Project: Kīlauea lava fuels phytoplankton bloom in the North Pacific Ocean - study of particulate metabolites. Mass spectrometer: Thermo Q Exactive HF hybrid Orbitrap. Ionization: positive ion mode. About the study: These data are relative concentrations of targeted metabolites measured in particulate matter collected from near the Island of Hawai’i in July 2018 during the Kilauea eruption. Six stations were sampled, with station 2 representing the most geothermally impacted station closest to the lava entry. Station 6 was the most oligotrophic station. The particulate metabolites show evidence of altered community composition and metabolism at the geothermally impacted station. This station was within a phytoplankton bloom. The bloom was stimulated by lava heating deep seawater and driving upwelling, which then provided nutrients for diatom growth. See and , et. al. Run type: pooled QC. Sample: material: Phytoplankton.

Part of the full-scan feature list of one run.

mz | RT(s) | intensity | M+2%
303.884 | 557 | 9.0e4 | -
228.232 | 557 | 6.7e4 | -
186.185 | 557 | 6.0e4 | -
198.185 | 557 | 5.8e4 | -
170.469 | 557 | 4.8e4 | -
228.933 | 557 | 4.3e4 | -
199.988 | 558 | 8.3e5 | 4
102.028 | 558 | 8.5e4 | -
98.985 | 558 | 6.8e4 | -
144.971 | 558 | 4.2e4 | -
185.115 | 558 | 3.5e4 | -
102.041 | 558 | 9.8e4 | -
391.284 | 558 | 9.3e4 | -
144.994 | 558 | 4.7e4 | -
139.029 | 558 | 3.8e4 | -
172.152 | 558 | 6.1e4 | -
415.212 | 558 | 5.3e4 | -
182.027 | 558 | 3.7e4 | -
135.097 | 559 | 3.6e4 | -
169.998 | 559 | 3.5e4 | -
288.939 | 559 | 5.7e4 | -
198.017 | 559 | 4.1e4 | -
292.959 | 559 | 5.6e4 | -
167.548 | 560 | 1.0e5 | -
293.999 | 560 | 5.4e4 | -
216.094 | 560 | 6.8e4 | -
114.017 | 560 | 3.7e4 | -
141.014 | 561 | 9.0e4 | -
254.248 | 561 | 8.7e4 | -
321.242 | 562 | 1.0e5 | -
200.237 | 562 | 5.5e4 | -
209.077 | 562 | 9.4e4 | -
124.045 | 562 | 3.6e4 | -
227.201 | 563 | 6.2e4 | -
226.180 | 563 | 4.9e4 | -
101.769 | 563 | 4.0e4 | -
180.175 | 563 | 3.8e4 | -
95.044 | 563 | 3.1e5 | -
183.988 | 564 | 3.6e4 | -
243.195 | 564 | 1.4e5 | -
110.519 | 564 | 1.3e5 | -
102.027 | 564 | 9.2e4 | -
144.969 | 564 | 4.1e4 | -
220.079 | 564 | 3.7e4 | -
111.021 | 565 | 5.4e5 | -
102.092 | 565 | 7.7e4 | -
244.227 | 565 | 4.6e4 | -
209.077 | 566 | 1.1e5 | -
99.014 | 566 | 3.9e4 | -
295.190 | 567 | 3.7e4 | -
156.991 | 567 | 1.9e5 | -
194.021 | 567 | 6.0e4 | -
368.034 | 567 | 3.8e4 | -
288.253 | 567 | 1.6e5 | -
102.041 | 567 | 7.9e4 | -
327.008 | 567 | 6.9e4 | -
144.994 | 567 | 4.1e4 | -
147.031 | 567 | 5.0e5 | -
200.991 | 567 | 4.7e4 | -
317.940 | 568 | 6.3e4 | -
109.042 | 568 | 9.2e4 | -
188.563 | 569 | 2.4e5 | -
174.034 | 569 | 8.9e4 | -
198.017 | 569 | 3.7e4 | -
156.991 | 569 | 1.9e5 | -
321.242 | 570 | 1.1e5 | -
288.290 | 570 | 7.4e4 | -
244.264 | 570 | 4.3e4 | -
209.077 | 570 | 1.0e5 | -
221.117 | 571 | 4.6e4 | -
239.128 | 571 | 1.6e5 | -
94.546 | 571 | 2.4e5 | -
156.991 | 571 | 1.8e5 | -
102.301 | 571 | 4.0e4 | -
122.538 | 572 | 5.3e4 | -
144.971 | 572 | 4.5e4 | -
188.563 | 573 | 2.2e5 | -
122.557 | 573 | 4.2e4 | -
141.983 | 573 | 5.2e4 | -
132.035 | 574 | 4.2e4 | -
197.020 | 574 | 6.3e4 | -
211.169 | 574 | 5.2e4 | -
111.021 | 574 | 5.2e5 | -
119.086 | 575 | 6.1e4 | -
103.956 | 575 | 1.9e5 | -
223.064 | 575 | 3.9e4 | -
432.238 | 576 | 5.7e5 | 5
460.269 | 576 | 3.2e5 | -
156.991 | 576 | 1.8e5 | -
119.086 | 576 | 7.4e4 | -
437.194 | 576 | 5.5e4 | -
345.227 | 576 | 4.0e4 | -
168.961 | 576 | 6.6e4 | -
297.242 | 576 | 8.7e4 | -
258.279 | 578 | 1.8e5 | -
122.537 | 578 | 5.0e4 | -
111.021 | 578 | 4.5e5 | -
251.164 | 578 | 9.6e4 | -
183.988 | 578 | 3.8e4 | -
101.769 | 578 | 3.6e4 | -
